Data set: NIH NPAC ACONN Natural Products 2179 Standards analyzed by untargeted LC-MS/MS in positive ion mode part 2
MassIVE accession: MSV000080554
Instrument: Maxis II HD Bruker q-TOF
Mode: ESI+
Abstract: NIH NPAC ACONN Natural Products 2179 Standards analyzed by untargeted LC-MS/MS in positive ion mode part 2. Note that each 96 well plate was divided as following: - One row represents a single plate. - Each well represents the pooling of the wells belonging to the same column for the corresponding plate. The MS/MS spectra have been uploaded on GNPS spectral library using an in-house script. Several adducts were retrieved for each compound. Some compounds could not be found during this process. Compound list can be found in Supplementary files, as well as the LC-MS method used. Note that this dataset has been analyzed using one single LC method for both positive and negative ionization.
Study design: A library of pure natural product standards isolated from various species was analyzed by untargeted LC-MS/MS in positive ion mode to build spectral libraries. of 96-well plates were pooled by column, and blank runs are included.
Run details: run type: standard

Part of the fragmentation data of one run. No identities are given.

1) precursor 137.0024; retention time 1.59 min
#Product m/z | Abund
77.987 | 131
86.004 | 260
86.993 | 727
95.009 | 1000
95.999 | 774
97.003 | 245
99.009 | 49
104.015 | 690
107.004 | 84
116.005 | 69

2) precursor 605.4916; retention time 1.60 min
#Product m/z | Abund
152.948 | 535
155.934 | 253
168.965 | 152
170.958 | 1000
188.969 | 130
247.932 | 101
545.487 | 745
545.992 | 157
566.480 | 142
575.492 | 146

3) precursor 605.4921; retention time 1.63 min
#Product m/z | Abund
152.949 | 435
155.933 | 285
170.959 | 1000
188.967 | 208
545.488 | 827
545.988 | 209
546.494 | 212
565.968 | 108
566.489 | 102
575.492 | 164

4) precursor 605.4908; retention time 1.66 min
#Product m/z | Abund
150.952 | 126
152.949 | 453
155.936 | 112
170.959 | 1000
188.968 | 146
545.490 | 801
545.988 | 255
565.967 | 128
566.500 | 131
575.489 | 122

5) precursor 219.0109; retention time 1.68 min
#Product m/z | Abund
97.007 | 66
122.986 | 86
125.972 | 75
140.996 | 117
141.988 | 45
143.931 | 76
143.984 | 492
158.956 | 91
159.009 | 1000
161.996 | 104

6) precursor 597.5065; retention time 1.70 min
#Product m/z | Abund
154.987 | 196
170.959 | 128
172.993 | 147
472.397 | 119
519.501 | 180
528.495 | 1000
528.998 | 266
529.502 | 123
536.500 | 135
545.948 | 142

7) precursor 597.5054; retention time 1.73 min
#Product m/z | Abund
136.975 | 234
152.953 | 110
442.482 | 111
498.497 | 147
507.502 | 262
519.489 | 336
528.501 | 1000
529.000 | 320
537.512 | 107
565.972 | 230

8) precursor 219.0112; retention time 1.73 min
#Product m/z | Abund
78.996 | 63
97.008 | 89
140.997 | 262
143.984 | 477
158.955 | 202
159.007 | 1000
168.953 | 105
184.957 | 57
201.002 | 137
219.009 | 141

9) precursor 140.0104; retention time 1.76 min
#Product m/z | Abund
78.891 | 141
78.994 | 202
97.007 | 824
99.003 | 1000
110.011 | 389
119.015 | 279
124.964 | 295
125.975 | 245
127.991 | 87
131.997 | 115

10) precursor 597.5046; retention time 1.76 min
#Product m/z | Abund
154.988 | 89
172.998 | 147
454.939 | 95
507.502 | 158
519.494 | 295
528.498 | 1000
529.002 | 84
529.500 | 160
538.003 | 115
565.972 | 99

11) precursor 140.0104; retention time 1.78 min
#Product m/z | Abund
78.998 | 696
86.990 | 89
97.008 | 1000
97.998 | 84
99.005 | 649
110.009 | 201
117.014 | 170
120.986 | 98
122.967 | 117
124.964 | 118

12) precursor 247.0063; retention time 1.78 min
#Product m/z | Abund
90.903 | 190
125.003 | 273
140.994 | 196
143.013 | 533
143.984 | 562
159.007 | 1000
168.993 | 319
171.906 | 321
186.929 | 472
187.002 | 725

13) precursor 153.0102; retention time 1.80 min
#Product m/z | Abund
78.995 | 251
79.020 | 302
97.008 | 1000
104.995 | 363
108.989 | 151
110.021 | 300
115.019 | 160
118.019 | 237
140.979 | 219
141.015 | 257

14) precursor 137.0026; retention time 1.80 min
#Product m/z | Abund
71.007 | 52
77.984 | 261
86.002 | 255
86.992 | 705
87.998 | 68
95.010 | 1000
96.000 | 618
104.014 | 652
116.007 | 127
125.012 | 60

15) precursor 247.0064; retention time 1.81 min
#Product m/z | Abund
125.003 | 295
143.012 | 756
143.985 | 398
153.894 | 345
159.009 | 1000
168.919 | 437
168.992 | 372
171.906 | 477
186.930 | 504
187.003 | 871

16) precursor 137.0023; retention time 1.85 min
#Product m/z | Abund
76.998 | 174
77.985 | 340
86.002 | 232
86.992 | 825
95.009 | 1000
95.999 | 814
97.006 | 94
104.016 | 512
107.004 | 107
116.007 | 180

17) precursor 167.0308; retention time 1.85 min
#Product m/z | Abund
77.987 | 254
92.990 | 292
97.007 | 265
100.003 | 1000
101.997 | 587
108.017 | 722
111.003 | 637
138.019 | 312
152.000 | 292
157.014 | 259

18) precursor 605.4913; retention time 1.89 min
#Product m/z | Abund
152.948 | 486
153.945 | 115
155.934 | 129
170.958 | 1000
188.966 | 201
536.481 | 107
545.493 | 486
545.956 | 131
566.488 | 108
575.492 | 104

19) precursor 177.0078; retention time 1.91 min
#Product m/z | Abund
86.003 | 428
86.993 | 195
95.009 | 1000
96.007 | 325
97.004 | 129
104.015 | 615
105.014 | 123
117.004 | 203
125.011 | 178
147.006 | 203

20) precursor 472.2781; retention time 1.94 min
#Product m/z | Abund
84.080 | 73
102.092 | 108
142.072 | 90
144.104 | 128
149.108 | 183
151.126 | 78
195.113 | 386
201.127 | 65
230.152 | 234
472.276 | 1000

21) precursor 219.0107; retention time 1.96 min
#Product m/z | Abund
79.053 | 45
122.984 | 59
125.973 | 48
140.996 | 99
143.931 | 114
143.984 | 369
158.954 | 137
159.008 | 1000
200.042 | 44
219.012 | 111

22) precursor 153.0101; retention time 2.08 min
#Product m/z | Abund
78.996 | 314
97.007 | 1000
101.014 | 865
109.013 | 337
110.019 | 262
123.008 | 249
139.001 | 204
140.979 | 288
141.018 | 445
141.991 | 275

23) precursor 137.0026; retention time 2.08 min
#Product m/z | Abund
77.982 | 164
86.003 | 148
86.991 | 855
87.997 | 81
95.009 | 1000
95.999 | 737
97.004 | 130
104.013 | 374
107.001 | 89
116.006 | 150

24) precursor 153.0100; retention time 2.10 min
#Product m/z | Abund
78.994 | 476
97.007 | 1000
101.014 | 284
108.987 | 245
110.017 | 340
122.973 | 185
123.000 | 198
139.000 | 201
140.980 | 489
141.019 | 482

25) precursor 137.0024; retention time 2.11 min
#Product m/z | Abund
76.997 | 144
77.988 | 178
86.003 | 524
86.992 | 818
95.009 | 1000
96.000 | 820
104.014 | 822
105.004 | 106
116.005 | 144
125.015 | 161

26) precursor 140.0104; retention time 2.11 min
#Product m/z | Abund
71.973 | 262
78.998 | 628
80.992 | 665
88.969 | 278
97.008 | 1000
99.004 | 943
110.010 | 601
117.013 | 546
122.988 | 236
124.964 | 328

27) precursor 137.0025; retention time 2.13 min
#Product m/z | Abund
76.998 | 93
77.987 | 149
86.003 | 508
86.993 | 882
95.009 | 1000
95.999 | 883
99.005 | 88
104.014 | 367
116.006 | 178
125.010 | 86

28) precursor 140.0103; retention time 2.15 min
#Product m/z | Abund
78.976 | 149
78.997 | 251
80.992 | 548
88.991 | 154
97.007 | 888
99.003 | 1000
101.006 | 154
117.017 | 184
124.989 | 185
126.977 | 164

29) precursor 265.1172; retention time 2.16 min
#Product m/z | Abund
116.967 | 299
142.951 | 1000
160.953 | 418
176.112 | 137
176.970 | 435
186.953 | 382
195.023 | 130
204.939 | 194
204.968 | 619
265.117 | 512

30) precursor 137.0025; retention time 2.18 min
#Product m/z | Abund
76.996 | 126
77.984 | 71
86.003 | 175
86.992 | 905
95.009 | 839
96.000 | 1000
97.005 | 166
99.011 | 74
104.016 | 425
125.013 | 138

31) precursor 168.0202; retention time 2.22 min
#Product m/z | Abund
78.012 | 90
100.001 | 1000
101.002 | 200
101.998 | 964
108.018 | 891
109.006 | 528
110.010 | 241
111.007 | 168
134.922 | 143
138.020 | 424

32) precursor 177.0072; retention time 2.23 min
#Product m/z | Abund
86.003 | 249
86.993 | 161
95.009 | 1000
96.007 | 212
97.003 | 188
104.015 | 443
105.013 | 123
116.005 | 212
117.004 | 240
126.011 | 84

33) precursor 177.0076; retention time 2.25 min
#Product m/z | Abund
77.990 | 85
86.003 | 335
86.995 | 124
95.009 | 1000
96.006 | 229
97.004 | 103
104.015 | 436
105.015 | 92
116.005 | 120
117.004 | 105

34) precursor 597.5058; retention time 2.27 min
#Product m/z | Abund
95.010 | 89
150.971 | 76
170.958 | 115
395.485 | 101
507.510 | 106
519.490 | 296
528.498 | 1000
529.009 | 77
545.960 | 114
565.961 | 119

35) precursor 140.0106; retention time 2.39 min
#Product m/z | Abund
76.963 | 116
78.996 | 235
79.024 | 112
95.029 | 110
97.006 | 865
99.003 | 1000
106.956 | 183
106.992 | 128
117.014 | 255
124.967 | 483

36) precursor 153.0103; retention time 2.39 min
#Product m/z | Abund
74.928 | 103
78.996 | 396
97.007 | 1000
101.013 | 243
109.011 | 250
118.017 | 171
122.969 | 156
140.981 | 324
141.016 | 322
141.988 | 129

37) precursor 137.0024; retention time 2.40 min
#Product m/z | Abund
77.985 | 141
86.002 | 303
86.993 | 668
87.928 | 72
95.009 | 1000
96.000 | 593
97.004 | 122
104.016 | 481
108.009 | 118
116.007 | 163

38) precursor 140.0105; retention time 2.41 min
#Product m/z | Abund
76.012 | 188
78.994 | 256
80.991 | 268
97.008 | 1000
99.003 | 787
110.011 | 329
118.992 | 246
119.015 | 239
124.965 | 414
127.950 | 158

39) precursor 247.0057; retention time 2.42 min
#Product m/z | Abund
125.003 | 284
143.014 | 508
143.985 | 264
153.895 | 371
159.007 | 1000
168.919 | 228
168.993 | 272
171.905 | 506
186.929 | 843
187.003 | 573

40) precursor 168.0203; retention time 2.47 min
#Product m/z | Abund
91.987 | 255
100.002 | 725
101.003 | 397
101.999 | 885
102.971 | 244
108.017 | 1000
109.006 | 401
110.012 | 221
111.004 | 161
138.018 | 683

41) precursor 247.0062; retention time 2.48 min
#Product m/z | Abund
125.001 | 224
143.013 | 562
143.983 | 305
153.894 | 247
159.008 | 1000
168.917 | 323
168.992 | 295
171.906 | 581
186.928 | 553
187.003 | 742

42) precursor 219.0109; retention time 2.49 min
#Product m/z | Abund
97.007 | 75
98.977 | 131
120.987 | 78
140.997 | 250
143.984 | 474
158.955 | 122
159.008 | 1000
176.984 | 85
200.999 | 96
219.011 | 193

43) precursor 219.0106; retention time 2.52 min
#Product m/z | Abund
91.055 | 72
97.008 | 50
98.976 | 85
99.003 | 95
140.995 | 89
143.929 | 137
143.985 | 308
145.981 | 103
158.951 | 96
159.008 | 1000

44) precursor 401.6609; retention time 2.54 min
#Product m/z | Abund
95.088 | 88
130.067 | 1000
132.081 | 111
159.095 | 183
285.121 | 291
294.123 | 408
303.128 | 331
324.148 | 213
333.148 | 182
341.658 | 131

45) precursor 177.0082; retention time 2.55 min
#Product m/z | Abund
86.003 | 312
86.993 | 161
95.009 | 1000
96.006 | 362
97.001 | 93
104.015 | 451
105.013 | 101
116.007 | 210
117.004 | 118
125.012 | 96

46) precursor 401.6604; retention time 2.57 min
#Product m/z | Abund
103.057 | 148
130.065 | 1000
152.990 | 136
177.067 | 199
217.097 | 184
236.068 | 181
281.060 | 183
294.125 | 631
324.148 | 243
333.148 | 149

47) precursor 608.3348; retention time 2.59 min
#Product m/z | Abund
130.066 | 1000
132.081 | 144
185.072 | 270
495.269 | 152
513.278 | 174
531.289 | 159
554.302 | 177
572.316 | 233
590.324 | 650
591.326 | 271

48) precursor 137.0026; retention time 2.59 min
#Product m/z | Abund
71.003 | 89
77.987 | 385
86.003 | 330
86.977 | 107
86.992 | 608
95.009 | 1000
95.998 | 555
104.015 | 366
116.007 | 88
125.010 | 117

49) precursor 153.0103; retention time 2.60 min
#Product m/z | Abund
78.995 | 339
97.007 | 1000
101.013 | 448
104.996 | 387
109.013 | 275
110.019 | 242
118.016 | 433
140.977 | 265
141.017 | 330
141.981 | 288

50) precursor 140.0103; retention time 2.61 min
#Product m/z | Abund
78.959 | 92
78.996 | 265
80.983 | 125
97.006 | 1000
97.969 | 90
99.005 | 207
109.942 | 93
117.017 | 164
124.963 | 325
125.000 | 168

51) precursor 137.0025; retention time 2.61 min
#Product m/z | Abund
77.985 | 178
80.010 | 74
86.003 | 191
86.993 | 581
95.009 | 912
95.999 | 1000
103.996 | 91
104.015 | 547
116.006 | 117
125.012 | 125

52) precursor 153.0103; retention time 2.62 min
#Product m/z | Abund
78.998 | 190
79.019 | 156
97.008 | 1000
101.014 | 329
104.995 | 182
109.014 | 307
118.017 | 244
140.980 | 320
141.018 | 369
143.006 | 115

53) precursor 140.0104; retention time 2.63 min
#Product m/z | Abund
78.987 | 151
91.001 | 116
97.009 | 1000
99.004 | 693
104.960 | 114
110.012 | 101
115.019 | 177
124.964 | 208
125.974 | 124
133.000 | 76

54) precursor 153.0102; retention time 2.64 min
#Product m/z | Abund
78.995 | 566
88.965 | 253
88.992 | 167
97.008 | 1000
101.014 | 218
104.994 | 150
123.009 | 309
123.981 | 203
140.979 | 514
141.015 | 471

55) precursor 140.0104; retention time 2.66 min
#Product m/z | Abund
78.959 | 91
78.995 | 272
88.991 | 84
93.977 | 118
97.005 | 394
99.004 | 1000
110.007 | 164
115.005 | 166
117.013 | 148
124.966 | 153

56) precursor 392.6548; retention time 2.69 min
#Product m/z | Abund
130.066 | 1000
131.071 | 216
132.081 | 207
182.015 | 74
271.129 | 106
276.115 | 305
285.118 | 329
294.125 | 333
315.142 | 192
324.147 | 323

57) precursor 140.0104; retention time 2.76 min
#Product m/z | Abund
80.992 | 160
96.910 | 187
96.991 | 192
97.006 | 758
99.001 | 1000
109.980 | 183
110.012 | 231
111.999 | 160
121.981 | 205
125.973 | 218

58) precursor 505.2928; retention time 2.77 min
#Product m/z | Abund
148.039 | 29
192.032 | 70
218.046 | 40
236.055 | 356
237.060 | 49
253.117 | 36
298.115 | 30
426.227 | 37
444.238 | 55
505.293 | 1000

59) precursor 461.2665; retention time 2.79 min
#Product m/z | Abund
192.030 | 83
192.065 | 38
193.072 | 40
209.096 | 27
235.070 | 98
236.055 | 257
237.059 | 47
253.082 | 83
254.092 | 45
461.264 | 1000

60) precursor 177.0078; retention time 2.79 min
#Product m/z | Abund
86.002 | 340
86.996 | 167
95.009 | 1000
96.007 | 197
96.999 | 156
104.015 | 631
105.014 | 135
116.006 | 231
117.004 | 197
125.011 | 139

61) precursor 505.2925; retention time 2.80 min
#Product m/z | Abund
84.078 | 68
138.017 | 62
148.042 | 111
193.065 | 68
218.048 | 114
236.055 | 452
237.056 | 110
241.087 | 60
444.234 | 69
505.293 | 1000

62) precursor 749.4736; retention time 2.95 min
#Product m/z | Abund
177.067 | 321
178.070 | 54
385.249 | 1000
386.251 | 244
387.256 | 34
415.262 | 37

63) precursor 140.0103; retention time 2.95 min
#Product m/z | Abund
76.928 | 112
78.977 | 115
78.994 | 296
80.988 | 431
88.996 | 307
97.007 | 602
99.002 | 1000
109.016 | 146
124.964 | 201
125.000 | 150

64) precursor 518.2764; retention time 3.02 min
#Product m/z | Abund
96.046 | 113
98.060 | 112
126.055 | 351
138.056 | 1000
144.066 | 427
168.067 | 170
186.076 | 185
204.089 | 365
315.196 | 174
518.280 | 297

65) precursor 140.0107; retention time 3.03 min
#Product m/z | Abund
78.990 | 345
80.995 | 205
87.986 | 184
88.994 | 260
99.004 | 1000
101.992 | 191
119.984 | 220
122.987 | 188
124.968 | 909
125.004 | 193

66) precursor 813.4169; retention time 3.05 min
#Product m/z | Abund
138.019 | 684
156.030 | 896
202.087 | 387
204.067 | 703
230.081 | 369
242.082 | 446
450.189 | 390
745.372 | 691
763.381 | 1000
764.389 | 354

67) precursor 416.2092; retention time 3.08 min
#Product m/z | Abund
165.057 | 568
192.064 | 167
255.102 | 273
266.053 | 160
296.068 | 133
311.093 | 140
328.119 | 1000
384.176 | 862
385.186 | 115
416.211 | 346

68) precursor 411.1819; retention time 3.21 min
#Product m/z | Abund
163.040 | 259
265.087 | 266
293.080 | 325
295.097 | 671
309.149 | 207
333.149 | 267
337.108 | 316
351.159 | 1000
355.118 | 225
393.171 | 246

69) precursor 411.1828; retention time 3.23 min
#Product m/z | Abund
265.087 | 358
293.081 | 568
295.095 | 783
309.147 | 313
313.107 | 286
321.113 | 288
337.109 | 376
351.160 | 1000
355.121 | 278
393.173 | 290

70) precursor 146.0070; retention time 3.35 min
#Product m/z | Abund
77.989 | 153
78.018 | 66
86.003 | 418
86.993 | 377
90.946 | 63
95.009 | 1000
96.001 | 316
96.982 | 61
104.013 | 145
134.920 | 80

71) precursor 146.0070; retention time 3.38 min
#Product m/z | Abund
70.954 | 129
86.001 | 293
86.993 | 329
88.968 | 182
90.947 | 143
95.009 | 1000
95.998 | 421
99.007 | 137
104.013 | 294
108.959 | 181

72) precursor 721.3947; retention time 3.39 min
#Product m/z | Abund
133.105 | 71
141.056 | 145
175.146 | 80
185.134 | 132
203.143 | 326
325.179 | 65
343.181 | 69
361.202 | 1000
362.205 | 184
363.213 | 75

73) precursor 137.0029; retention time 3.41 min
#Product m/z | Abund
77.987 | 241
86.003 | 290
86.993 | 1000
95.010 | 904
96.000 | 636
102.954 | 112
104.014 | 429
108.012 | 87
116.007 | 259
125.011 | 270

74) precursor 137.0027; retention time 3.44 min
#Product m/z | Abund
77.987 | 508
86.003 | 122
86.992 | 690
87.999 | 88
95.009 | 1000
96.000 | 692
97.002 | 124
104.015 | 275
116.006 | 106
125.011 | 120

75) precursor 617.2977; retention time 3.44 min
#Product m/z | Abund
233.082 | 396
243.064 | 394
245.083 | 838
359.165 | 608
361.150 | 514
447.217 | 995
465.225 | 1000
507.240 | 385
539.270 | 458
557.279 | 881

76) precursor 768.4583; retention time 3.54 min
#Product m/z | Abund
176.060 | 38
177.067 | 292
178.069 | 27
384.240 | 104
385.249 | 119
386.258 | 18
560.276 | 16
749.446 | 12
750.455 | 18
768.461 | 1000

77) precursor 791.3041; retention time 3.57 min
#Product m/z | Abund
406.201 | 38
407.148 | 1000
408.151 | 189
425.159 | 203
426.162 | 33

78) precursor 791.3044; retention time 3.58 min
#Product m/z | Abund
406.198 | 30
407.148 | 1000
408.151 | 202
425.158 | 195
426.161 | 44

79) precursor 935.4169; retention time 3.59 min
#Product m/z | Abund
191.143 | 30
283.092 | 46
473.233 | 66
491.243 | 146
492.244 | 59
551.265 | 1000
552.269 | 239

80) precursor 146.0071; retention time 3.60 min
#Product m/z | Abund
78.012 | 192
86.995 | 348
88.001 | 253
95.012 | 1000
95.994 | 432
104.014 | 466
116.996 | 175
119.908 | 185
124.997 | 181
134.922 | 675

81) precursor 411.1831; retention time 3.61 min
#Product m/z | Abund
163.041 | 380
265.086 | 316
293.081 | 385
295.098 | 604
321.111 | 272
333.149 | 342
337.108 | 425
351.160 | 1000
355.117 | 295
393.169 | 268

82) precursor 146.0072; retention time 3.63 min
#Product m/z | Abund
86.005 | 178
86.990 | 117
88.969 | 96
89.970 | 77
90.944 | 223
95.010 | 1000
95.999 | 90
100.944 | 78
102.953 | 147
104.015 | 248

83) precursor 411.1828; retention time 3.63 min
#Product m/z | Abund
163.040 | 393
293.083 | 363
293.114 | 228
295.096 | 544
296.100 | 244
305.155 | 207
333.150 | 227
337.106 | 320
351.160 | 1000
352.161 | 203

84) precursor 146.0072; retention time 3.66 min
#Product m/z | Abund
86.992 | 1000
88.966 | 513
92.968 | 297
95.010 | 314
95.999 | 882
100.944 | 401
104.014 | 297
116.007 | 650
117.967 | 312
134.923 | 544

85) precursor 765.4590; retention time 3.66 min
#Product m/z | Abund
177.069 | 59
190.061 | 79
349.096 | 42
350.093 | 20
539.267 | 57
540.272 | 30
557.274 | 23
558.292 | 48
747.466 | 20
765.461 | 1000

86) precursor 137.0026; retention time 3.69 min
#Product m/z | Abund
76.997 | 198
77.986 | 175
86.003 | 158
86.992 | 1000
95.012 | 952
95.999 | 332
99.007 | 142
104.014 | 714
116.006 | 209
125.011 | 106

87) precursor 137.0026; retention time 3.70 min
#Product m/z | Abund
76.997 | 91
77.986 | 146
86.004 | 459
86.992 | 1000
95.008 | 885
95.999 | 958
97.004 | 166
104.013 | 438
116.006 | 172
125.014 | 173

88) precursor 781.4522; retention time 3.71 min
#Product m/z | Abund
175.051 | 300
177.070 | 76
365.131 | 100
365.214 | 67
383.232 | 191
400.235 | 60
437.199 | 157
727.300 | 103
728.291 | 65
781.459 | 1000

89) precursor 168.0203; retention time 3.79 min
#Product m/z | Abund
92.991 | 188
100.000 | 580
101.006 | 215
101.999 | 1000
108.016 | 675
109.006 | 308
110.011 | 244
111.004 | 449
138.017 | 358
138.993 | 171

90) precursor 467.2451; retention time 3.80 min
#Product m/z | Abund
159.081 | 130
187.076 | 997
265.123 | 126
279.102 | 421
294.126 | 240
303.139 | 309
321.149 | 137
389.212 | 443
407.223 | 1000
408.225 | 203

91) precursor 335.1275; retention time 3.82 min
#Product m/z | Abund
101.951 | 1000
119.960 | 497
137.973 | 221
155.983 | 291
179.966 | 150
197.977 | 410
215.985 | 501
257.980 | 175
258.278 | 106
335.127 | 545

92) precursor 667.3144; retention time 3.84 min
#Product m/z | Abund
247.097 | 739
381.206 | 612
382.210 | 159
393.205 | 132
433.240 | 353
451.249 | 1000
452.254 | 255
469.260 | 955
470.263 | 224
529.283 | 280

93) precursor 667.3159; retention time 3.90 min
#Product m/z | Abund
113.096 | 155
133.099 | 159
247.099 | 972
381.207 | 638
433.241 | 417
451.250 | 456
452.247 | 230
469.260 | 1000
470.267 | 331
529.278 | 197

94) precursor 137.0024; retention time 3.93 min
#Product m/z | Abund
77.988 | 392
86.005 | 225
86.921 | 66
86.992 | 667
95.010 | 806
95.998 | 1000
104.011 | 381
105.015 | 97
116.009 | 165
120.964 | 153

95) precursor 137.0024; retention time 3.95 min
#Product m/z | Abund
77.985 | 358
86.004 | 336
86.991 | 478
94.987 | 220
95.009 | 1000
96.001 | 718
104.015 | 412
106.009 | 101
116.006 | 102
125.011 | 99

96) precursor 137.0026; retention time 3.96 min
#Product m/z | Abund
76.992 | 187
78.013 | 134
86.991 | 927
92.089 | 94
95.010 | 1000
96.000 | 814
97.005 | 187
104.016 | 320
116.007 | 164
116.997 | 112

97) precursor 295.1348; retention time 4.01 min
#Product m/z | Abund
129.071 | 359
153.073 | 442
167.089 | 435
178.080 | 360
181.068 | 513
223.078 | 359
237.055 | 459
239.073 | 409
239.143 | 495
295.133 | 1000

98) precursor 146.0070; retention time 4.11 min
#Product m/z | Abund
71.928 | 133
78.014 | 251
86.005 | 210
86.123 | 200
86.991 | 921
87.945 | 254
95.010 | 497
95.999 | 1000
104.016 | 215
124.992 | 147

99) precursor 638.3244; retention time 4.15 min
#Product m/z | Abund
245.155 | 392
269.152 | 871
278.092 | 328
283.166 | 299
284.176 | 498
321.149 | 1000
536.255 | 260
604.319 | 301
605.327 | 514
606.336 | 315

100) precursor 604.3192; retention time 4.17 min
#Product m/z | Abund
195.079 | 351
213.093 | 835
245.154 | 400
265.160 | 630
283.171 | 1000
335.168 | 275
518.241 | 195
536.257 | 535
537.260 | 260
604.320 | 446

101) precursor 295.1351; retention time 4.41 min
#Product m/z | Abund
128.067 | 640
158.075 | 389
165.068 | 387
178.082 | 367
179.085 | 365
195.080 | 450
249.131 | 346
251.107 | 410
267.142 | 841
295.133 | 1000

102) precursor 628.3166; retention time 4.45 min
#Product m/z | Abund
306.164 | 45
307.167 | 185
308.169 | 45
344.137 | 763
345.139 | 134
362.154 | 32
628.318 | 1000

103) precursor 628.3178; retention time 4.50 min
#Product m/z | Abund
213.056 | 31
307.163 | 145
344.138 | 1000
345.142 | 302
628.318 | 768

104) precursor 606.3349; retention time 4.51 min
#Product m/z | Abund
211.112 | 101
215.108 | 187
225.127 | 219
254.093 | 398
267.175 | 784
268.177 | 127
269.156 | 92
285.185 | 1000
286.191 | 96
538.266 | 121

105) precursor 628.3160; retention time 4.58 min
#Product m/z | Abund
307.168 | 764
308.171 | 138
344.139 | 116
628.318 | 1000

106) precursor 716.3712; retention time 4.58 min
#Product m/z | Abund
219.104 | 373
230.084 | 248
295.134 | 644
308.167 | 551
336.163 | 531
588.295 | 452
616.286 | 507
648.307 | 1000
684.348 | 291
716.371 | 821

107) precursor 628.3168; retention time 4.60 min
#Product m/z | Abund
307.167 | 777
308.173 | 129
344.139 | 118
628.319 | 1000

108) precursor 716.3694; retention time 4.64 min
#Product m/z | Abund
219.100 | 126
253.131 | 71
295.134 | 1000
296.139 | 204
616.282 | 257
617.291 | 79
648.309 | 162
684.345 | 284
685.339 | 121
716.376 | 180

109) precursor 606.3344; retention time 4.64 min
#Product m/z | Abund
215.109 | 241
225.128 | 155
254.093 | 607
266.095 | 148
267.173 | 954
285.186 | 1000
286.185 | 162
322.152 | 172
538.273 | 277
539.278 | 150

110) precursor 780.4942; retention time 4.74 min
#Product m/z | Abund
196.114 | 397
262.160 | 539
264.175 | 1000
303.188 | 302
332.241 | 445
333.252 | 285
338.183 | 400
406.250 | 530
620.414 | 399
748.478 | 350

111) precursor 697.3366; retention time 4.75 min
#Product m/z | Abund
254.090 | 93
283.262 | 86
296.148 | 72
335.125 | 1000
336.125 | 188
337.135 | 98
367.157 | 70
389.111 | 78
397.246 | 65
401.201 | 137

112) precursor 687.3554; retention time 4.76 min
#Product m/z | Abund
73.063 | 1000
119.050 | 209
231.102 | 227
241.087 | 239
295.136 | 367
331.130 | 256
555.237 | 259
618.298 | 227
623.309 | 289
687.355 | 228

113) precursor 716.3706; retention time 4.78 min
#Product m/z | Abund
219.102 | 400
295.133 | 779
308.165 | 538
336.160 | 714
588.289 | 343
648.309 | 340
656.353 | 692
684.348 | 645
685.349 | 257
716.372 | 1000

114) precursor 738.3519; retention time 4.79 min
#Product m/z | Abund
317.116 | 236
318.121 | 37
379.138 | 15
412.199 | 76
662.319 | 39
678.338 | 37
706.331 | 351
707.326 | 133
708.334 | 52
738.355 | 1000

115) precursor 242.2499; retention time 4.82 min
#Product m/z | Abund
70.064 | 111
85.058 | 110
95.052 | 61
124.074 | 69
158.069 | 91
165.103 | 63
201.123 | 248
203.884 | 89
224.239 | 102
242.247 | 1000

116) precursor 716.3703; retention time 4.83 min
#Product m/z | Abund
119.050 | 117
219.102 | 118
295.133 | 223
336.161 | 207
368.187 | 253
616.285 | 303
647.300 | 141
648.310 | 1000
649.313 | 342
716.375 | 795

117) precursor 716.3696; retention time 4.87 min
#Product m/z | Abund
219.102 | 277
284.163 | 239
295.132 | 661
336.156 | 349
368.189 | 361
616.282 | 438
648.310 | 1000
649.308 | 425
684.346 | 258
716.376 | 873

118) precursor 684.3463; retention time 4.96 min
#Product m/z | Abund
295.133 | 71
347.125 | 73
347.149 | 83
532.188 | 110
600.254 | 108
616.284 | 1000
617.282 | 339
628.280 | 95
629.288 | 92
684.340 | 90
